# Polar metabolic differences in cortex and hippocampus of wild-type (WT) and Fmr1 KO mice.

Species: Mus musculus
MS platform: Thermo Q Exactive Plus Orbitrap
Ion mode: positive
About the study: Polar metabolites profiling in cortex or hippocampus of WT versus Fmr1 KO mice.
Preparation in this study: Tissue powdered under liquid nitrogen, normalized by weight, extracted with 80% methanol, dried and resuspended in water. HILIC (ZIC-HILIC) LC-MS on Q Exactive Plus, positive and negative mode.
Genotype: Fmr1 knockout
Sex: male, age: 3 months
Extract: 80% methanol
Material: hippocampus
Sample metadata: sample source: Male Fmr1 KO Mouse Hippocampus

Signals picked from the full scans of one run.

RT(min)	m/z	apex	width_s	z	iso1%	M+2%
4.47	114.055	7.9e4	53	-	-	-
4.47	220.103	6.8e4	33	-	-	-
4.50	137.059	4.5e5	43	-	-	-
4.50	222.122	2.4e5	36	-	-	-
4.50	217.118	1.6e5	40	-	-	-
4.50	242.113	5.6e4	19	-	-	-
4.50	163.075	5.6e4	22	-	-	-
4.50	347.149	4.7e4	14	-	-	-
4.50	288.955	3.7e4	12	-	-	-
4.50	536.164	3.7e4	12	-	-	-
4.50	260.193	3.5e4	13	-	-	-
4.52	220.132	1.0e5	33	-	-	-
4.52	136.069	7.6e4	7	-	-	-
4.52	238.107	6.7e4	27	-	-	-
4.52	101.116	5.7e4	9	-	-	-
4.52	136.078	4.9e4	10	-	-	-
4.54	103.956	4.2e5	6	-	-	-
4.54	220.127	1.6e5	33	-	-	-
4.54	114.062	1.2e5	9	-	-	-
4.54	114.070	1.0e5	10	-	-	-
4.54	213.123	5.4e4	25	-	-	-
4.54	231.111	4.2e4	16	-	-	-
4.57	184.097	6.0e5	35	-	-	-
4.57	221.116	1.0e5	26	-	-	-
4.57	212.105	8.6e4	14	-	-	-
4.57	324.217	8.2e4	56	-	-	-
4.57	242.175	4.2e4	17	-	-	-
4.57	169.086	3.6e4	13	-	-	-
4.59	230.138	1.6e5	33	-	-	-
4.59	136.057	1.5e5	13	-	-	-
4.59	144.138	1.2e5	79	-	-	-
4.59	118.082	6.6e4	29	-	-	-
4.59	134.118	6.5e4	42	-	-	-
4.59	245.118	6.2e4	23	-	-	-
4.59	333.176	5.8e4	14	-	-	-
4.59	147.080	3.5e4	13	-	-	-
4.62	95.061	5.2e5	10	-	-	-
4.62	72.081	4.4e5	103	-	-	-
4.62	90.055	3.8e5	39	-	-	-
4.62	157.170	2.5e5	43	-	-	-
